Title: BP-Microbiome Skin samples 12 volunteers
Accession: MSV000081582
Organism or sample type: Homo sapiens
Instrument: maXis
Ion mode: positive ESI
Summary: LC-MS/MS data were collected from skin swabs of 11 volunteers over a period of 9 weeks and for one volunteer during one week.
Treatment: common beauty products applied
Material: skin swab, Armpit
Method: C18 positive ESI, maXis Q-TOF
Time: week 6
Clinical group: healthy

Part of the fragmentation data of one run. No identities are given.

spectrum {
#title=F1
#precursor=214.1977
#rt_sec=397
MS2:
<214.1973, 100>
<187.1240, 54>
<188.1280, 48>
<192.9656, 36>
<128.1041, 31>
<207.9988, 21>
<172.9495, 18>
<114.0878, 13>
}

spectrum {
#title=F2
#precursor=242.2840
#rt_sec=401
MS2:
<242.2870, 100>
<208.0852, 19>
<202.9981, 15>
<180.1763, 13>
<111.1054, 13>
<95.0484, 12>
<158.9604, 11>
<180.0162, 10>
<156.9716, 9>
<225.1356, 9>
<99.1144, 5>
<219.8135, 5>
}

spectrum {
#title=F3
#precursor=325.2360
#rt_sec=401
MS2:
<325.2339, 100>
<114.1326, 38>
<247.2919, 34>
<309.2483, 33>
<307.2485, 29>
<307.1718, 27>
<109.1050, 27>
<298.1700, 26>
<310.3154, 26>
<183.1045, 26>
<129.0939, 24>
<172.0307, 24>
<241.0794, 23>
<303.2891, 22>
<285.1447, 21>
<301.0913, 18>
<135.0285, 16>
<186.0347, 15>
}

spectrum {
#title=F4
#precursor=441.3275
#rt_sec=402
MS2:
<433.3152, 100>
<340.2080, 83>
<435.2983, 67>
<435.7889, 62>
<436.2870, 50>
<188.0961, 44>
<433.8103, 43>
<113.1357, 42>
<144.1016, 42>
<89.0630, 40>
<91.0524, 40>
<140.0711, 39>
<349.2310, 39>
<325.2365, 39>
<136.1441, 38>
<199.1278, 38>
<355.0352, 38>
<351.1985, 36>
}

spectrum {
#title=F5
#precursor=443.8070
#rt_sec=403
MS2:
<340.7085, 100>
<435.2952, 82>
<199.1224, 63>
<188.1037, 62>
<315.1843, 62>
<210.1203, 59>
<351.2007, 55>
<89.0606, 51>
<287.1522, 51>
<351.7057, 51>
<189.1193, 50>
<433.8199, 50>
<340.2109, 48>
<425.3163, 47>
<350.7222, 46>
<377.2133, 45>
<141.0657, 44>
<376.2239, 42>
}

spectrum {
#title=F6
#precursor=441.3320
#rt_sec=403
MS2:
<340.7061, 100>
<297.2096, 83>
<364.8367, 81>
<133.0853, 78>
<276.1535, 75>
<325.2365, 75>
<90.0630, 74>
<80.0872, 73>
<439.3632, 73>
<247.2012, 69>
<433.8075, 69>
<336.2443, 68>
<441.3346, 67>
<219.1273, 64>
<348.7257, 64>
<105.0325, 60>
<231.1949, 60>
<342.2673, 60>
}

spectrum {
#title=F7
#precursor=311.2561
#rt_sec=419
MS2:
<311.2537, 100>
<174.9476, 56>
<76.0408, 53>
<134.0208, 47>
<173.0829, 45>
<139.1104, 41>
<77.0251, 40>
<297.1614, 40>
<127.1094, 34>
<101.0593, 26>
<251.0949, 21>
<270.1542, 12>
}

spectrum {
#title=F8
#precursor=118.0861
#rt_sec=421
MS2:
<118.0860, 100>
<118.0650, 10>
<118.1319, 2>
}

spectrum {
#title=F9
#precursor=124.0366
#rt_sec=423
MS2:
<124.0371, 100>
<83.9395, 18>
}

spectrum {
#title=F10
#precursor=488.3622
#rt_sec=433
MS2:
<488.3607, 100>
<486.0983, 27>
<146.0528, 25>
<219.1094, 25>
<216.9256, 24>
<447.2454, 23>
<467.1018, 23>
<451.1974, 23>
<221.1503, 22>
<275.1630, 22>
<465.9984, 20>
<305.1492, 20>
<456.3380, 20>
<371.1587, 19>
<394.9546, 19>
<459.9248, 19>
<173.0959, 18>
<435.1702, 18>
}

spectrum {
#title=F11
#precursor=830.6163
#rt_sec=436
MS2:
<830.6144, 100>
<199.1195, 28>
<377.7406, 25>
<274.9556, 23>
<253.9221, 21>
<226.9539, 21>
<166.0836, 20>
<231.2039, 20>
<117.0907, 20>
<373.2646, 20>
<226.1687, 19>
<115.0710, 19>
<283.2712, 19>
<402.2096, 19>
<232.8997, 18>
<353.2656, 18>
<184.1172, 18>
<677.3933, 18>
}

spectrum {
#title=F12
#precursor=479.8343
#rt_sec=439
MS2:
<468.8497, 100>
<133.0873, 87>
<471.8347, 73>
<383.3247, 70>
<329.3052, 67>
<111.0760, 62>
<353.2317, 58>
<217.1395, 57>
<136.9570, 56>
<471.3279, 56>
<330.2412, 55>
<167.1046, 53>
<134.0898, 52>
<274.8169, 52>
<337.1010, 50>
<353.2634, 50>
<362.7245, 50>
<175.0893, 50>
}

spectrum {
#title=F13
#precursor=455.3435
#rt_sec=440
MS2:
<133.0845, 100>
<221.1433, 97>
<285.2786, 90>
<352.3618, 84>
<340.2092, 82>
<166.0948, 72>
<243.1523, 68>
<232.1295, 62>
<286.2060, 60>
<188.1035, 56>
<89.0564, 55>
<151.0974, 55>
<87.0456, 54>
<352.9366, 54>
<125.1336, 51>
<111.1157, 47>
<169.0839, 47>
<453.3111, 47>
}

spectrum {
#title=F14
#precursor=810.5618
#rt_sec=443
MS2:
<810.5588, 100>
<218.1425, 23>
<406.9916, 23>
<171.1374, 19>
<396.3822, 19>
<255.1494, 18>
<665.6071, 18>
<257.0804, 17>
<480.3977, 16>
<753.0649, 16>
<761.4562, 16>
<311.2893, 16>
<325.8639, 16>
<353.2617, 16>
<120.0779, 15>
<745.4471, 15>
<129.1548, 15>
<384.8866, 15>
}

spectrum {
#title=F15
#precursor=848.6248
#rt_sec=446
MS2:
<848.6373, 100>
<133.0857, 39>
<175.1236, 35>
<807.9961, 33>
<179.1530, 21>
<227.9300, 20>
<134.0899, 20>
<227.2027, 20>
<845.4805, 18>
<175.1026, 17>
<307.9805, 17>
<337.9632, 17>
<154.0983, 16>
<371.2357, 16>
<530.3071, 16>
<179.1237, 16>
<415.2261, 16>
<225.1295, 16>
}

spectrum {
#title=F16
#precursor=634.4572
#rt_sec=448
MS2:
<634.4559, 100>
<133.0871, 8>
<273.9344, 8>
<363.2130, 6>
<394.3031, 6>
<594.7979, 6>
<612.2314, 6>
<89.0602, 6>
<274.8927, 6>
<431.3140, 6>
<281.1805, 6>
<280.0250, 5>
<211.0518, 5>
<353.2728, 5>
<589.9259, 5>
<453.8361, 5>
<237.1292, 5>
<303.9364, 5>
}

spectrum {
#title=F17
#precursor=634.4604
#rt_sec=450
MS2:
<634.4559, 100>
<168.0414, 12>
<310.2696, 11>
<288.1398, 11>
<311.2929, 10>
<206.1425, 10>
<627.1611, 10>
<463.2691, 10>
<554.4727, 10>
<312.9611, 10>
<464.8664, 9>
<526.3865, 9>
<89.0583, 9>
<205.0622, 9>
<259.0795, 9>
<559.0121, 9>
<470.8042, 9>
<589.7765, 8>
}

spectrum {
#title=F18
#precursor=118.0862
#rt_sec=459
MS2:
<118.0872, 100>
<110.1875, 12>
}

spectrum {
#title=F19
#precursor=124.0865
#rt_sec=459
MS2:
<124.0872, 100>
<124.0381, 33>
<123.0944, 8>
<123.0522, 5>
}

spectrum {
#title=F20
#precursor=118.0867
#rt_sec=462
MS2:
<118.0856, 100>
<108.5161, 13>
}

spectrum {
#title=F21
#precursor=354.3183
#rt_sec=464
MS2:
<331.3027, 100>
<354.3146, 53>
<332.3099, 47>
<101.0434, 37>
<313.2972, 35>
<131.0903, 34>
<311.1707, 30>
<349.3167, 30>
<121.0735, 29>
<231.1256, 29>
<117.0693, 27>
<256.1160, 25>
<272.1547, 24>
<100.0746, 24>
<179.9390, 24>
<211.0436, 24>
<231.2162, 24>
<75.0267, 23>
}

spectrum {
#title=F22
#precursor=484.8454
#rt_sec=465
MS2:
<157.1276, 100>
<206.1385, 83>
<168.0313, 56>
<215.1760, 55>
<117.0930, 51>
<104.0062, 50>
<186.1270, 44>
<478.8357, 44>
<175.0292, 43>
<339.2695, 43>
<203.1314, 39>
<210.1724, 39>
<371.2438, 38>
<429.2737, 37>
<367.1378, 35>
<450.2614, 34>
<263.9210, 33>
<364.1084, 33>
}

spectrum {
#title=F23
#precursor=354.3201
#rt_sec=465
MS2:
<354.3165, 100>
<332.3005, 97>
<331.3012, 73>
<338.3803, 53>
<226.9469, 51>
<121.0713, 41>
<295.2903, 39>
<158.9630, 38>
<313.3283, 38>
<149.0812, 36>
<349.3166, 35>
<111.1160, 34>
<279.1580, 31>
<311.2723, 30>
<182.0517, 29>
<114.0817, 28>
<247.8988, 28>
<296.1449, 28>
}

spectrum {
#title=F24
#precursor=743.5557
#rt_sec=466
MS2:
<301.2191, 100>
<173.1528, 89>
<115.1123, 85>
<175.1363, 70>
<269.7185, 53>
<261.2056, 46>
<117.0931, 45>
<243.1781, 45>
<255.2291, 41>
<101.0954, 39>
<298.7402, 38>
<192.1743, 37>
<214.1885, 36>
<227.2075, 36>
<619.9742, 36>
<118.0910, 35>
<214.1581, 34>
<291.2139, 34>
}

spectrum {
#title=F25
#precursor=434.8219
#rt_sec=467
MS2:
<115.1113, 100>
<214.1551, 71>
<173.1536, 65>
<185.1385, 43>
<215.1465, 42>
<175.1330, 42>
<117.0993, 36>
<81.0650, 35>
<163.8521, 34>
<81.0436, 34>
<116.1161, 34>
<213.0029, 33>
<197.1106, 32>
<214.9803, 30>
<231.1934, 30>
<243.1702, 30>
<157.1235, 29>
<286.2163, 29>
}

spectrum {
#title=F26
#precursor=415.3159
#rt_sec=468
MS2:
<117.0892, 100>
<175.1311, 42>
<413.2799, 30>
<116.1140, 27>
<115.1139, 22>
<100.0864, 19>
<372.2206, 18>
<118.0928, 18>
<375.2411, 18>
<233.1795, 17>
<251.1768, 17>
<115.0774, 16>
<390.2127, 16>
<326.3055, 16>
<231.2022, 15>
<370.2098, 15>
<173.1555, 15>
<248.0112, 15>
}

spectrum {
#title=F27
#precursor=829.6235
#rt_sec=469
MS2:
<173.1539, 100>
<115.1117, 40>
<231.1971, 28>
<174.1558, 18>
<117.0896, 12>
<829.6272, 12>
<289.2398, 7>
<175.1326, 7>
<367.2729, 7>
<191.1652, 6>
<465.3507, 6>
<101.0963, 5>
<347.2751, 5>
<116.1176, 5>
<541.4094, 5>
<233.1713, 5>
<249.2054, 4>
<349.2588, 4>
}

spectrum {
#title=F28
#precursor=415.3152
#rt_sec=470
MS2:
<117.0912, 100>
<115.1100, 48>
<135.1032, 42>
<413.2963, 40>
<175.1351, 38>
<202.0023, 34>
<233.1788, 32>
<273.2213, 30>
<117.1101, 30>
<88.0800, 28>
<173.1170, 28>
<99.0807, 27>
<160.0273, 25>
<94.9147, 25>
<148.9889, 24>
<255.2226, 24>
<271.1518, 23>
<159.1308, 23>
}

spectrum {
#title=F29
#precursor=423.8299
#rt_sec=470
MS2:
<173.1541, 100>
<115.1105, 87>
<117.0901, 83>
<175.1344, 57>
<233.1777, 51>
<291.2137, 35>
<101.0933, 34>
<231.1935, 29>
<232.2021, 24>
<108.0858, 24>
<166.1297, 23>
<387.2891, 23>
<193.1396, 22>
<89.0544, 20>
<156.8247, 20>
<185.1355, 20>
<251.0825, 19>
<367.2792, 19>
}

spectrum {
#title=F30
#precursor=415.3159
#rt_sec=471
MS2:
<117.0924, 100>
<115.1089, 63>
<173.1545, 45>
<291.2188, 45>
<356.2235, 29>
<352.3098, 25>
<189.0182, 24>
<309.2307, 24>
<349.2523, 24>
<206.0913, 23>
<233.1727, 22>
<173.1798, 21>
<408.3083, 21>
<413.1912, 21>
<278.7892, 20>
<234.1847, 20>
<415.3171, 19>
<413.2609, 18>
}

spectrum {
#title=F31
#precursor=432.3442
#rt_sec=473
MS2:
<173.1544, 100>
<115.1137, 84>
<100.1262, 52>
<174.1648, 49>
<243.2292, 49>
<233.1687, 48>
<254.1408, 48>
<313.9291, 47>
<101.0933, 46>
<347.2796, 46>
<310.1298, 41>
<117.0886, 41>
<349.2681, 41>
<175.1658, 40>
<290.2358, 40>
<314.1722, 40>
<273.1720, 39>
<311.2931, 39>
}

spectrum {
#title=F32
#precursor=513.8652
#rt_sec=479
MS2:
<157.1217, 100>
<235.1607, 53>
<215.1591, 42>
<206.1367, 40>
<130.9344, 34>
<127.0916, 34>
<158.1244, 33>
<268.0805, 33>
<101.0873, 32>
<282.1951, 32>
<307.1161, 31>
<503.8883, 31>
<298.1631, 30>
<117.0942, 30>
<176.0632, 30>
<216.1947, 30>
<253.0235, 28>
<389.2634, 28>
}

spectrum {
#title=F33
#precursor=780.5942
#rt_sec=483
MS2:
<173.1550, 100>
<780.5887, 82>
<115.1115, 72>
<233.1745, 56>
<301.2156, 49>
<231.1973, 31>
<175.1302, 29>
<116.1154, 28>
<772.0685, 27>
<272.6992, 25>
<679.4583, 24>
<482.3698, 23>
<572.8591, 23>
<327.7539, 22>
<349.2572, 22>
<177.1209, 22>
<248.1587, 22>
<214.1532, 20>
}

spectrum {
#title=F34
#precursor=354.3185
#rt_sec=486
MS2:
<354.3203, 100>
<125.1270, 41>
<131.0904, 41>
<313.2926, 39>
<103.0736, 37>
<230.1743, 33>
<96.9199, 31>
<352.3396, 29>
<216.9229, 28>
<313.3199, 27>
<314.1685, 26>
<117.0692, 26>
<332.3008, 25>
<304.2798, 24>
<349.9965, 24>
<97.0433, 23>
<314.2989, 22>
<316.2296, 21>
}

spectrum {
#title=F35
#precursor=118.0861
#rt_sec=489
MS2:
<118.0857, 100>
<88.4591, 5>
}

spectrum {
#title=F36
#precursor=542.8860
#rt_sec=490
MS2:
<99.0807, 100>
<157.1198, 59>
<215.1657, 54>
<115.0754, 50>
<117.0901, 40>
<429.2839, 39>
<206.1363, 37>
<251.1865, 31>
<100.0865, 29>
<101.0964, 29>
<488.3387, 29>
<235.1593, 29>
<399.2016, 29>
<264.1825, 29>
<540.2599, 28>
<534.8813, 27>
<175.1264, 26>
<233.1911, 25>
}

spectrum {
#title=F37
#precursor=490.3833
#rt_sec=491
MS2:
<173.1539, 100>
<214.1537, 84>
<115.1124, 65>
<116.1170, 56>
<81.0296, 52>
<101.0966, 52>
<231.1990, 46>
<203.1653, 40>
<272.2022, 36>
<273.1628, 36>
<485.3413, 35>
<233.1760, 33>
<387.2697, 31>
<99.0796, 31>
<447.2820, 29>
<241.1968, 27>
<243.1711, 27>
<347.2816, 26>
}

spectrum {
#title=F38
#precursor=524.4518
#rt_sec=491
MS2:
<507.4279, 100>
<524.4581, 96>
<133.0860, 83>
<508.4223, 72>
<177.1059, 72>
<255.1592, 61>
<185.1342, 53>
<357.3389, 49>
<232.9757, 49>
<214.1623, 47>
<115.1159, 44>
<175.1501, 43>
<139.1105, 42>
<221.1349, 42>
<243.1767, 40>
<377.2504, 37>
<284.1750, 36>
<284.9166, 36>
}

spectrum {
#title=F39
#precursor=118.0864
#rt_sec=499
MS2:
<118.0865, 100>
<118.0456, 17>
<118.0629, 3>
}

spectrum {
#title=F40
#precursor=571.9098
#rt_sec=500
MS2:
<157.1228, 100>
<117.0903, 60>
<206.1427, 56>
<233.1755, 51>
<236.1664, 45>
<253.1912, 37>
<569.4366, 37>
<261.7166, 34>
<561.4164, 34>
<262.2025, 33>
<295.1869, 32>
<215.1647, 32>
<175.1291, 31>
<117.9571, 31>
<81.0302, 30>
<410.7666, 28>
<536.9983, 28>
<291.2224, 28>
}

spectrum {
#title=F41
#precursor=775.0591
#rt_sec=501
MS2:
<173.1552, 100>
<115.1127, 61>
<233.1765, 52>
<117.0907, 46>
<214.1558, 35>
<243.1753, 35>
<231.1967, 34>
<175.1323, 31>
<272.1965, 25>
<299.2426, 19>
<405.3213, 18>
<273.1982, 16>
<241.1965, 16>
<101.0979, 15>
<291.2179, 14>
<174.1569, 14>
<301.2114, 14>
<99.0804, 14>
}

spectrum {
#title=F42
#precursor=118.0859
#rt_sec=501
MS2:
<118.0858, 100>
<117.9593, 21>
<118.0629, 15>
<118.4499, 10>
}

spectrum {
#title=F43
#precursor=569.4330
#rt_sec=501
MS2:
<115.0759, 100>
<206.1418, 98>
<117.0895, 93>
<273.1984, 54>
<157.1231, 46>
<253.1943, 41>
<81.0740, 40>
<563.3893, 39>
<263.2012, 37>
<565.3946, 37>
<226.9588, 36>
<207.1457, 36>
<141.1318, 35>
<209.1476, 35>
<429.2758, 35>
<319.7639, 34>
<404.1258, 34>
<421.8471, 34>
}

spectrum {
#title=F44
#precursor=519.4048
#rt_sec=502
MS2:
<115.1107, 100>
<173.1526, 97>
<117.0922, 73>
<81.0297, 69>
<243.1789, 56>
<185.1353, 52>
<272.1957, 46>
<365.2898, 38>
<175.1327, 30>
<167.0483, 27>
<485.3423, 26>
<186.1297, 25>
<231.1981, 25>
<299.2454, 25>
<233.1744, 24>
<233.1948, 24>
<189.1467, 23>
<291.2179, 23>
}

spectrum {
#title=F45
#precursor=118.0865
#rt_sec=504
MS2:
<118.0858, 100>
<100.1004, 20>
<84.4923, 2>
}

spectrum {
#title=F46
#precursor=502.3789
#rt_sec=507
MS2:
<117.0920, 100>
<175.1341, 47>
<115.1115, 31>
<173.1533, 30>
<233.1747, 27>
<291.2199, 15>
<116.1127, 14>
<101.0964, 13>
<115.0732, 11>
<99.0797, 10>
<184.8870, 7>
<407.2958, 7>
<483.3510, 7>
<174.1484, 7>
<145.1296, 7>
<309.2170, 7>
<176.1539, 6>
<413.2966, 6>
}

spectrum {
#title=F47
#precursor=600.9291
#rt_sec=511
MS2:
<157.1238, 100>
<600.9247, 56>
<331.2532, 50>
<101.0914, 39>
<235.1817, 38>
<264.1859, 38>
<206.1418, 38>
<152.9875, 37>
<362.9221, 36>
<394.7975, 36>
<99.0472, 36>
<216.1673, 35>
<227.1237, 35>
<377.7836, 35>
<411.2544, 35>
<81.0293, 34>
<233.1821, 33>
<322.2236, 33>
}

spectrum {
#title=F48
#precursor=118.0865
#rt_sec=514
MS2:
<118.0862, 100>
<112.0209, 10>
}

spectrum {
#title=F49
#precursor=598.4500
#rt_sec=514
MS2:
<157.1241, 100>
<206.1383, 73>
<87.0420, 44>
<99.0810, 44>
<598.4585, 35>
<188.9554, 31>
<319.7391, 30>
<81.0281, 30>
<196.8763, 30>
<264.1807, 30>
<235.2903, 29>
<315.1984, 28>
<261.7102, 27>
<273.2076, 27>
<234.1939, 27>
<235.1563, 27>
<158.1232, 26>
<174.1281, 26>
}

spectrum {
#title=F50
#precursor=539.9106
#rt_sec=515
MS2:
<173.1537, 100>
<115.1125, 73>
<117.0916, 50>
<231.1951, 39>
<175.1334, 34>
<185.1339, 28>
<214.1554, 27>
<289.2364, 20>
<233.1756, 18>
<243.1788, 17>
<231.2172, 16>
<291.2176, 16>
<81.0310, 15>
<174.1583, 13>
<101.0954, 12>
<499.2685, 12>
<232.2047, 12>
<347.2781, 11>
}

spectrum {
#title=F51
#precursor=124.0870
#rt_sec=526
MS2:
<124.0870, 100>
<124.0361, 15>
<123.0923, 11>
<123.9631, 5>
<123.1127, 3>
<123.9801, 3>
<124.0631, 2>
<124.0076, 2>
<124.1463, 1>
}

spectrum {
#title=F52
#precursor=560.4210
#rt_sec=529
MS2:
<117.0902, 100>
<175.1322, 69>
<115.1115, 64>
<233.1749, 59>
<173.1541, 47>
<176.1370, 19>
<115.0743, 17>
<291.2155, 16>
<108.0859, 16>
<231.1996, 16>
<99.0808, 15>
<116.1137, 14>
<174.1552, 12>
<292.2228, 11>
<407.2944, 10>
<426.3134, 10>
<234.1725, 9>
<349.2560, 9>
}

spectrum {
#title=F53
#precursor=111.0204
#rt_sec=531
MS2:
<100.0148, 100>
<87.0957, 56>
<109.0219, 15>
}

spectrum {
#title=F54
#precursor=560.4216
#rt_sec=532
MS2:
<117.0909, 100>
<115.1118, 85>
<173.1543, 65>
<175.1332, 59>
<233.1765, 37>
<291.2189, 20>
<115.0752, 12>
<231.1957, 11>
<99.0795, 11>
<349.2602, 10>
<173.1169, 8>
<118.0957, 8>
<174.1542, 8>
<116.1155, 8>
<101.0959, 8>
<87.0438, 7>
<425.3100, 7>
<184.0768, 6>
}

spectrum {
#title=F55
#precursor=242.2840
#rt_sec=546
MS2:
<242.2853, 100>
<226.1778, 13>
<106.9522, 11>
<203.0034, 10>
<239.0897, 10>
<136.0839, 10>
<90.9765, 10>
<176.8167, 9>
<225.1476, 9>
<162.9044, 9>
<202.0985, 8>
<193.8783, 8>
<184.0715, 8>
<174.0154, 8>
<203.0520, 7>
<176.0615, 6>
<184.8896, 6>
<175.9560, 6>
}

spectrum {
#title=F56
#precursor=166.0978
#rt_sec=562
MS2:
<166.1001, 100>
<124.0875, 56>
<148.0885, 34>
<125.0808, 14>
<151.0145, 13>
<123.8805, 13>
<107.0570, 13>
<151.9687, 13>
<150.0998, 12>
<136.1047, 11>
<137.0887, 10>
<150.0739, 10>
<126.0628, 10>
<112.1029, 8>
}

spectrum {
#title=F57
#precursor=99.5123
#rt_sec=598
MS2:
<97.0092, 100>
<98.0076, 45>
<88.0031, 41>
<78.9991, 16>
<83.9977, 13>
<87.0017, 12>
<89.0010, 11>
<88.0247, 9>
<74.9370, 7>
}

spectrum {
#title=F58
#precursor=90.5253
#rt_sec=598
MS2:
<88.0020, 100>
<88.0234, 83>
<89.0001, 76>
<79.0164, 42>
<77.9998, 22>
<87.0058, 7>
<88.9701, 6>
}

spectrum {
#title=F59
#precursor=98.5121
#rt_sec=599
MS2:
<87.0032, 100>
<97.0071, 64>
<96.0089, 60>
<88.0015, 37>
<90.0025, 31>
<77.9975, 22>
<74.9422, 21>
<94.0104, 20>
<88.0239, 11>
}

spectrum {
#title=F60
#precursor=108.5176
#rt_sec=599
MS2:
<96.0079, 100>
<87.0041, 81>
<98.0174, 32>
<86.0055, 19>
<99.0109, 18>
<77.0006, 17>
<80.9630, 14>
<95.0095, 13>
<77.9981, 13>
<89.9441, 12>
<95.0289, 12>
<90.9025, 11>
<84.9349, 10>
<99.0806, 7>
<97.9775, 6>
<98.9520, 5>
<98.8769, 5>
}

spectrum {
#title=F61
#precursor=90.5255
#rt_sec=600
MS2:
<87.0035, 100>
<88.0037, 44>
<77.9981, 34>
<88.0231, 32>
<79.0182, 24>
<87.0178, 14>
<87.0437, 3>
}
